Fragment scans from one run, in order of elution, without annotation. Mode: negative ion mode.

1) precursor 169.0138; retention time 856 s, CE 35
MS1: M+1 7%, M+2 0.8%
peak(124.995, 100)

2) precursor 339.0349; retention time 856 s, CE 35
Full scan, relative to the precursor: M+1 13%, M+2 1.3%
peak(169.001, 100)

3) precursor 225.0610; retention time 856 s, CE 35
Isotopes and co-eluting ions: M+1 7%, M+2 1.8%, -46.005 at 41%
peak(179.101, 100)

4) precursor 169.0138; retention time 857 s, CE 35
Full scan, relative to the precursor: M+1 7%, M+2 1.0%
peak(125.009, 100)

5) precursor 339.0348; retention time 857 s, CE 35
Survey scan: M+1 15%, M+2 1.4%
peak(168.991, 100)

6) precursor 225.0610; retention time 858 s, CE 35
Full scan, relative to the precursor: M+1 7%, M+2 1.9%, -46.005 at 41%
peak(179.078, 100)

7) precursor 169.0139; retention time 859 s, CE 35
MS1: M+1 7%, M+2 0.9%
peak(125.043, 100)

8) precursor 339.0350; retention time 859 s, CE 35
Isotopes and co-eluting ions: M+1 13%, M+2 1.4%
peak(169.011, 100)

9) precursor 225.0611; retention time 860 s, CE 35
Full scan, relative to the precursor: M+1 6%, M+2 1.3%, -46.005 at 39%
peak(179.012, 100)

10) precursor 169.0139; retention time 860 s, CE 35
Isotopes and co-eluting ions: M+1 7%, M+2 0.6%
peak(125.015, 100)

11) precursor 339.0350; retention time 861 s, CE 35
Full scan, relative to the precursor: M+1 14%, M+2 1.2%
peak(169.017, 100)

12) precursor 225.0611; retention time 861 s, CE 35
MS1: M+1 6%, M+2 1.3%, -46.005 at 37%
peak(179.007, 100)

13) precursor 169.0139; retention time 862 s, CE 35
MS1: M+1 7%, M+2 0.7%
peak(125.025, 100)

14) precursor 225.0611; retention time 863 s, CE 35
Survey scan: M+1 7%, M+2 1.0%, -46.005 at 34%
peak(179.010, 100)

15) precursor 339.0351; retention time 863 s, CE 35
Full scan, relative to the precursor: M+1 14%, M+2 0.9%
peak(169.012, 100)

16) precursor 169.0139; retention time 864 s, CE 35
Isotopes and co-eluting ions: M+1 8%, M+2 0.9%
peak(125.019, 100)

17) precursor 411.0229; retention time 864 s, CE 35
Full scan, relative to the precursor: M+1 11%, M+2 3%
peak(169.052, 11)
peak(240.976, 100)
peak(249.138, 3)
peak(267.188, 3)
peak(309.145, 3)
peak(331.075, 9)
peak(367.030, 4)
peak(393.054, 2)

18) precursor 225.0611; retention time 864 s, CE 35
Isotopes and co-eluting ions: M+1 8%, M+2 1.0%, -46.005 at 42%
peak(178.982, 100)

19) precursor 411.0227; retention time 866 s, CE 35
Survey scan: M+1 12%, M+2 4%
peak(169.101, 11)
peak(241.000, 100)
peak(331.038, 9)
peak(367.048, 4)
peak(393.021, 2)

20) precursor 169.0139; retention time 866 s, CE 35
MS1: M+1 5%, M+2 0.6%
peak(125.033, 100)

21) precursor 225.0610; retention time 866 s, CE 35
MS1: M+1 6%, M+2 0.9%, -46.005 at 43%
peak(179.026, 100)

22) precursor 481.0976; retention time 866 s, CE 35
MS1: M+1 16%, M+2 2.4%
peak(251.046, 3)
peak(360.985, 100)
peak(371.209, 5)
peak(391.038, 15)
peak(463.043, 5)

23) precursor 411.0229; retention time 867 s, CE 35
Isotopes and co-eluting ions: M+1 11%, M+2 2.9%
peak(169.066, 12)
peak(241.044, 100)
peak(331.143, 9)
peak(367.122, 3)

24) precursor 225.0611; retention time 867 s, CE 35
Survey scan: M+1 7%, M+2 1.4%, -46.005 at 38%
peak(179.074, 100)

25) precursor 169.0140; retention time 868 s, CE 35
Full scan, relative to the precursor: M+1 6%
peak(125.025, 100)

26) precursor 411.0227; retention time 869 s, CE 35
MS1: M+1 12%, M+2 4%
peak(169.047, 11)
peak(241.004, 100)
peak(331.091, 9)
peak(366.988, 3)

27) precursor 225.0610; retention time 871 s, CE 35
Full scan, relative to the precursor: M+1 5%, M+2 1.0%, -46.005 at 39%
peak(178.964, 100)
peak(181.110, 5)

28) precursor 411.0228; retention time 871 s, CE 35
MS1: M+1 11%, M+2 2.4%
peak(169.002, 11)
peak(241.015, 100)
peak(308.896, 3)
peak(331.080, 9)
peak(367.050, 3)

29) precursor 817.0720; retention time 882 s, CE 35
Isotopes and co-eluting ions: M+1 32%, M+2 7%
peak(287.066, 17)
peak(317.155, 11)
peak(353.275, 14)
peak(476.204, 14)
peak(564.191, 10)
peak(575.270, 10)
peak(581.315, 25)
peak(587.820, 12)
peak(633.701, 11)
peak(637.154, 12)
peak(729.117, 31)
peak(735.148, 33)
peak(743.044, 11)
peak(748.920, 13)
peak(754.862, 35)
peak(763.299, 11)
peak(772.659, 16)
peak(773.305, 16)
peak(774.177, 12)
peak(798.637, 100)
peak(799.260, 80)

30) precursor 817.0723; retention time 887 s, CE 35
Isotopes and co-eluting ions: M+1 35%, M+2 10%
peak(375.121, 7)
peak(411.293, 3)
peak(560.545, 5)
peak(582.416, 9)
peak(588.025, 3)
peak(667.294, 6)
peak(669.393, 15)
peak(721.328, 4)
peak(724.541, 10)
peak(727.421, 4)
peak(729.061, 3)
peak(732.601, 6)
peak(739.128, 3)
peak(754.924, 7)
peak(773.030, 34)
peak(776.091, 8)
peak(798.437, 48)
peak(799.146, 100)

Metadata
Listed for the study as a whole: Jatropha curcas, blank sample
Mass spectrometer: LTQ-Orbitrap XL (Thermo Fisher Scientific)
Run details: dev stage: stage 1 (female flower-buds); tissue: fruit; organism: Jatropha curcas
Dataset: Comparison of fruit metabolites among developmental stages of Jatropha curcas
